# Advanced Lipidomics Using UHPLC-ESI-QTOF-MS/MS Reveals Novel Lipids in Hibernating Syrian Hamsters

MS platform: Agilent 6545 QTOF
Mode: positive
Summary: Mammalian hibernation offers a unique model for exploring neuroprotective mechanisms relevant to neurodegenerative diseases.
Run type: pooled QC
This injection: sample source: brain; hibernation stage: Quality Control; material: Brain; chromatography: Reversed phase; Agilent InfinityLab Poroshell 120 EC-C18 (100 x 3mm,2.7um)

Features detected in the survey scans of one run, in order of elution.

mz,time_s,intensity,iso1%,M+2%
120.984,977,7.7e2,-,-
354.996,978,8.4e2,-,-
336.311,979,7.9e2,-,-
124.112,980,4.7e3,-,-
935.875,980,1.8e3,-,-
479.405,980,1.1e3,-,-
251.186,982,7.3e2,-,-
131.006,983,2.1e3,-,-
327.381,984,1.1e3,-,-
157.170,985,2.3e3,-,-
323.007,985,1.6e3,-,-
300.988,985,8.7e2,-,-
338.255,985,8.0e2,-,-
443.012,985,7.4e2,-,-
242.974,986,9.0e2,-,-
599.461,986,7.5e2,-,-
936.878,987,1.1e3,52,-
392.990,987,8.9e2,-,-
465.030,988,9.0e2,-,-
370.387,988,8.2e2,-,-
894.845,988,7.4e2,-,-
742.993,989,7.8e2,-,-
210.196,991,9.2e2,-,-
400.345,992,1.1e3,-,-
226.988,992,1.0e3,-,-
424.363,993,3.8e3,-,-
337.179,993,7.5e2,-,-
272.258,995,1.0e3,-,-
465.388,996,9.0e2,-,-
589.530,999,9.2e2,-,-
226.992,1000,1.2e3,-,-
724.516,1000,7.7e2,-,-
377.014,1001,1.0e3,-,-
659.513,1001,8.0e2,-,-
152.144,1002,1.9e3,-,-
323.043,1003,8.3e2,-,-
506.390,1004,1.5e3,-,-
450.341,1004,9.1e2,-,-
110.084,1004,8.5e2,-,-
213.009,1007,8.1e3,-,-
171.156,1007,2.3e3,-,-
227.001,1008,8.7e2,-,-
295.011,1009,2.3e3,-,-
156.138,1010,7.8e3,-,-
279.159,1010,8.0e2,-,-
463.317,1012,1.1e3,-,-
166.159,1012,1.0e3,-,-
975.906,1012,7.8e2,-,-
298.346,1014,8.7e2,-,-
697.652,1014,7.4e2,-,-
296.295,1015,7.9e2,-,-
673.026,1015,7.7e2,-,-
908.864,1016,7.1e3,57,20
929.793,1016,4.3e3,53,24
913.819,1016,3.4e3,67,25
267.017,1016,1.2e3,-,-
185.169,1018,8.8e2,-,-
116.144,1022,6.5e3,-,-
114.111,1022,1.7e3,-,-
241.040,1023,2.9e3,-,-
392.991,1024,7.5e2,-,-
519.002,1025,9.6e2,-,-
393.297,1025,7.5e2,-,-
226.989,1027,1.1e3,-,-
388.254,1028,3.0e3,-,-
243.978,1028,1.0e3,-,-
132.139,1028,8.9e2,-,-
214.253,1030,1.9e3,-,-
480.989,1031,1.3e3,-,-
325.227,1032,9.6e2,-,-
198.185,1037,4.0e3,-,-
963.906,1037,2.0e3,74,-
128.125,1038,1.4e3,-,-
922.876,1038,1.0e3,66,-
269.999,1039,7.4e2,-,-
269.035,1040,2.5e3,-,-
326.378,1041,4.2e3,-,-
358.368,1042,7.4e2,-,-
465.388,1043,8.2e2,-,-
496.984,1043,7.4e2,-,-
169.170,1045,1.5e3,-,-
541.451,1047,1.1e3,-,-
356.333,1047,9.3e2,-,-
140.143,1048,1.2e3,-,-
110.084,1048,9.9e2,-,-
493.420,1048,8.0e2,-,-
268.299,1048,7.5e2,-,-
578.987,1049,1.6e3,-,-
105.029,1051,4.1e3,-,-
652.411,1051,9.0e2,-,-
443.346,1052,8.5e2,-,-
244.955,1054,1.2e3,-,-
256.977,1057,9.9e2,-,-
355.033,1057,7.7e2,-,-
216.959,1058,1.1e3,-,-
185.167,1058,8.4e2,-,-
339.001,1059,1.5e3,-,-
128.125,1059,1.1e3,-,-
452.993,1060,1.1e3,-,-
158.154,1062,7.8e2,-,-
